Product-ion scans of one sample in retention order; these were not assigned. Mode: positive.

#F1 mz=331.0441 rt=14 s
56.9652 [39]; 80.9479 [100]; 82.9449 [65]; 90.9764 [6]; 96.9216 [26]; 140.0681 [20]; 142.0177 [7]; 177.0611 [6]; 191.0409 [15]; 199.0748 [19]; 201.0546 [6]; 217.0859 [7]; 219.0831 [14]; 220.0659 [6]; 225.0545 [60]; 231.0657 [6]; 243.0648 [75]; 261.0752 [14]; 269.0443 [35]; 287.0543 [99]; 305.0647 [25]; 331.0467 [59]

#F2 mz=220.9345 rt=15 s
62.9819 [5]; 80.9479 [40]; 81.0712 [3]; 82.9450 [16]; 87.9769 [30]; 90.9250 [3]; 90.9766 [83]; 104.9922 [45]; 124.9567 [3]; 133.0371 [4]; 134.1358 [3]; 146.0685 [5]; 159.0500 [38]; 160.0541 [25]; 160.0651 [4]; 164.0295 [4]; 177.0609 [100]; 178.0639 [20]; 190.1928 [3]; 203.0371 [5]; 203.0528 [16]

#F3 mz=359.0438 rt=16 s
62.9821 [10]; 96.9217 [2]; 132.0031 [10]; 134.0187 [5]; 138.0525 [5]; 146.0188 [5]; 160.0342 [3]; 175.0453 [2]; 189.0607 [2]; 199.9904 [20]; 204.0243 [16]; 226.0060 [4]; 243.0331 [2]; 255.0325 [9]; 257.0480 [9]; 269.0480 [56]; 270.0508 [2]; 271.0628 [2]; 287.0585 [17]; 301.0377 [14]; 315.0531 [5]; 359.0435 [100]

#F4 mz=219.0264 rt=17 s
62.9822 [6]; 80.9482 [4]; 82.9449 [100]; 86.9932 [2]; 90.9766 [25]; 98.9753 [5]; 116.9861 [4]; 134.9966 [2]; 159.0503 [28]; 162.0504 [4]; 177.0609 [21]

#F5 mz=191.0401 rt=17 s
58.0656 [2]; 62.9821 [6]; 80.9479 [1]; 173.0295 [22]; 174.0137 [1]; 174.1487 [1]; 191.0401 [100]

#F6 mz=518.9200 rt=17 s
80.9480 [20]; 82.9450 [6]; 96.9217 [8]; 98.9190 [5]; 112.8955 [6]; 198.8625 [2]; 216.9228 [3]; 403.0073 [100]; 404.0087 [8]; 460.9659 [29]

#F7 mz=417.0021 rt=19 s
62.9821 [5]; 80.9479 [8]; 199.9903 [29]; 255.0318 [12]; 269.0475 [2]; 300.9387 [2]; 323.0196 [6]; 337.0355 [6]; 353.0304 [2]; 359.0441 [5]; 381.0253 [100]; 382.0290 [7]

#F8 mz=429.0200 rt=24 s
56.9651 [8]; 125.1068 [4]; 164.0238 [2]; 199.0752 [9]; 217.0848 [2]; 225.0548 [23]; 243.0649 [31]; 261.0758 [9]; 269.0437 [18]; 287.0544 [60]; 288.0584 [3]; 305.0656 [18]; 331.0444 [100]; 332.0475 [5]; 349.0543 [5]

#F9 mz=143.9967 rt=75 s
56.9651 [5]; 84.9597 [100]; 97.0075 [18]; 102.0127 [4]; 102.9701 [24]; 120.0235 [42]; 120.9808 [12]; 122.0190 [48]

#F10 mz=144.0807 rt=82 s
84.9597 [100]; 97.0075 [11]; 102.9701 [25]; 120.0233 [11]; 120.9806 [11]; 122.0191 [77]; 144.0807 [13]

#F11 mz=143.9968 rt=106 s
78.9972 [3]; 84.9597 [100]; 97.0076 [18]; 102.0128 [3]; 102.9702 [24]; 120.0235 [43]; 120.9805 [9]; 122.0191 [45]

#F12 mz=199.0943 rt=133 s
74.0967 [100]; 100.0758 [24]; 128.9508 [7]; 189.8131 [6]; 199.0942 [60]

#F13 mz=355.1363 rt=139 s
66.0148 [4]; 69.0134 [4]; 190.1228 [28]; 191.1268 [5]; 355.1370 [100]

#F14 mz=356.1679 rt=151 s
134.0410 [3]; 207.9181 [3]; 317.6668 [3]; 356.1689 [100]

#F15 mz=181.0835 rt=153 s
56.9652 [100]; 58.9611 [6]; 97.9914 [25]; 114.1061 [5]; 116.0019 [31]; 116.9720 [58]; 134.0121 [10]; 139.9887 [15]; 140.0678 [26]; 140.9509 [10]; 148.9613 [9]; 152.0236 [6]; 169.8696 [4]; 181.0856 [7]

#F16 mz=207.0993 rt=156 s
51.9614 [3]; 84.9598 [100]; 102.9703 [32]; 120.9807 [7]; 125.9860 [21]; 143.9967 [35]; 149.0598 [6]; 162.0074 [6]; 207.0992 [76]

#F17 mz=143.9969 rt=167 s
56.9653 [4]; 60.9580 [6]; 78.9971 [6]; 84.9597 [100]; 97.0075 [36]; 102.0128 [5]; 102.9701 [20]; 120.0234 [84]; 120.9807 [12]; 121.0267 [2]; 122.0191 [100]

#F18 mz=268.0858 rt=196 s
83.9928 [5]; 138.0919 [5]; 227.0589 [45]; 245.0693 [100]; 256.0344 [5]; 263.0796 [39]

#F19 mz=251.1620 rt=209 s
60.9009 [2]; 90.8743 [2]; 236.0044 [2]; 251.1612 [100]

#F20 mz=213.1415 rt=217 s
57.0472 [4]; 88.0757 [12]; 129.0478 [29]; 131.9298 [7]; 145.0428 [37]; 149.9404 [36]; 173.0010 [5]; 191.0588 [26]; 213.1421 [100]

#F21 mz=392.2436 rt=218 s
64.9036 [6]; 88.9173 [6]; 99.0805 [10]; 246.1841 [51]; 300.8667 [7]; 315.7815 [8]; 376.8648 [7]; 392.2430 [100]

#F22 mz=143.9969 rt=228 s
56.9652 [3]; 60.9580 [8]; 70.0128 [3]; 78.9972 [7]; 79.0180 [29]; 84.9597 [86]; 88.0230 [19]; 97.0075 [31]; 102.0128 [3]; 102.9700 [20]; 103.0542 [2]; 104.0086 [2]; 120.0235 [58]; 120.9646 [2]; 120.9806 [14]; 121.9660 [6]; 122.0191 [100]

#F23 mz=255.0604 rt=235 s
80.0652 [6]; 84.9596 [8]; 101.9067 [6]; 145.1011 [10]; 147.1165 [9]; 159.1163 [9]; 163.8172 [7]; 204.9331 [10]; 232.9279 [13]; 250.9399 [7]; 255.0601 [100]

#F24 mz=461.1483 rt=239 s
82.9450 [7]; 112.9908 [4]; 131.0015 [12]; 149.0118 [4]; 225.0437 [7]; 285.0800 [4]; 323.0944 [3]; 341.1068 [33]; 397.1317 [4]; 415.1425 [100]; 416.1473 [10]

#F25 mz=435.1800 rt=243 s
57.9819 [1]; 65.9176 [1]; 156.0667 [1]; 201.1735 [1]; 290.2110 [11]; 399.1975 [2]; 418.2587 [2]; 435.1750 [100]

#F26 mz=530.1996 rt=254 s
56.9654 [4]; 154.9321 [7]; 172.9422 [44]; 181.1749 [5]; 190.9532 [27]; 195.9584 [26]; 213.9694 [23]; 233.9102 [4]; 327.1638 [6]; 345.1758 [6]; 405.9720 [5]; 407.1196 [17]; 425.1292 [31]; 443.1400 [100]

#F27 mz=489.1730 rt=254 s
56.9652 [6]; 172.9429 [28]; 187.1016 [3]; 190.9523 [22]; 195.9583 [7]; 213.9689 [4]; 300.9055 [3]; 327.1630 [7]; 342.6952 [4]; 345.1767 [12]; 363.1834 [12]; 407.1190 [18]; 416.4968 [4]; 425.1307 [42]; 426.1298 [5]; 443.1404 [100]; 444.1458 [13]

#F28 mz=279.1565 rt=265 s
80.9477 [10]; 95.0854 [3]; 204.0439 [3]; 279.1562 [100]

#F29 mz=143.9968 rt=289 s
56.9652 [8]; 60.9580 [12]; 62.9293 [18]; 70.0128 [7]; 78.9974 [2]; 79.0180 [48]; 84.9597 [80]; 88.0231 [37]; 97.0075 [14]; 97.0282 [2]; 98.0595 [2]; 102.9701 [18]; 103.9555 [7]; 120.0235 [32]; 120.9646 [9]; 120.9807 [9]; 121.9660 [95]; 122.0191 [100]

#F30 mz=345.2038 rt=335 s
82.0159 [5]; 112.0994 [28]; 130.9662 [6]; 144.0519 [5]; 250.9847 [6]; 290.3438 [6]; 338.1176 [7]; 345.2032 [100]

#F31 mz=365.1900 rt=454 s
60.0226 [3]; 69.0700 [3]; 76.9528 [4]; 84.9970 [3]; 119.0522 [3]; 125.8678 [3]; 175.9610 [4]; 279.1029 [16]; 281.1186 [37]; 283.1345 [6]; 297.1121 [6]; 299.1301 [26]; 301.1453 [100]; 302.1467 [8]; 319.1564 [83]; 324.1616 [4]; 337.1681 [7]

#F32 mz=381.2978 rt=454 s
62.9391 [44]; 77.0557 [44]; 103.8724 [53]; 145.0423 [100]; 183.9098 [60]; 250.0565 [69]

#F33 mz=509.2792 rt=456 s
56.0446 [6]; 80.9479 [13]; 237.2373 [7]; 388.3518 [10]; 509.2750 [100]

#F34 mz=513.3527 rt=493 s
54.7138 [3]; 83.3682 [4]; 107.8233 [5]; 495.3390 [7]; 513.3535 [100]

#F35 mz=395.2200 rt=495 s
116.9721 [33]; 116.9844 [20]; 131.0001 [17]; 145.0158 [18]; 158.9951 [33]; 170.9949 [18]; 173.0106 [47]; 174.9899 [67]; 177.0053 [45]; 181.0520 [9]; 185.0110 [21]; 187.0256 [20]; 189.0058 [72]; 195.0679 [9]; 199.0265 [16]; 203.0213 [23]; 209.0833 [9]; 313.1659 [38]; 330.1799 [17]; 331.1778 [100]; 349.1888 [55]; 367.2005 [9]

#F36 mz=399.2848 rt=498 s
55.0545 [6]; 57.0703 [12]; 79.8977 [7]; 101.0960 [8]; 180.1543 [7]; 199.0736 [12]; 399.2842 [100]

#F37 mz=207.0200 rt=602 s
115.9640 [100]; 116.9717 [5]; 133.9747 [34]; 156.9902 [5]; 165.9907 [5]; 184.0012 [11]

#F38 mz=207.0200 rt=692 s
115.9641 [100]; 116.9719 [3]; 133.9745 [37]; 156.9905 [5]; 165.9907 [7]; 184.0013 [12]

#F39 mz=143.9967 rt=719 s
56.9653 [13]; 60.9581 [8]; 61.9282 [3]; 62.9294 [10]; 70.0128 [13]; 79.0180 [100]; 84.9598 [38]; 88.0232 [60]; 97.0077 [3]; 97.0285 [4]; 102.9703 [10]; 103.9556 [5]; 116.9720 [2]; 118.9674 [2]; 119.9680 [2]; 120.0235 [6]; 120.9650 [15]; 120.9804 [5]; 121.9661 [53]; 122.0192 [18]

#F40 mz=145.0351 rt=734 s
62.9294 [6]; 78.9971 [2]; 84.9598 [12]; 97.0076 [9]; 102.9701 [3]; 103.9555 [3]; 121.9661 [36]; 122.0192 [100]

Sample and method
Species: Homo sapiens
MS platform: Q Exactive
This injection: extract: methanol-water (4:1); time: Visit1; sampling clock time: 5:20; clinical group: sleep deprivation; material: blood plasma; method: C18 positive mode Q Exactive
Data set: ONR Primary - Human-Plasma
Tags: GNPS, metabolomics, sleep, humans
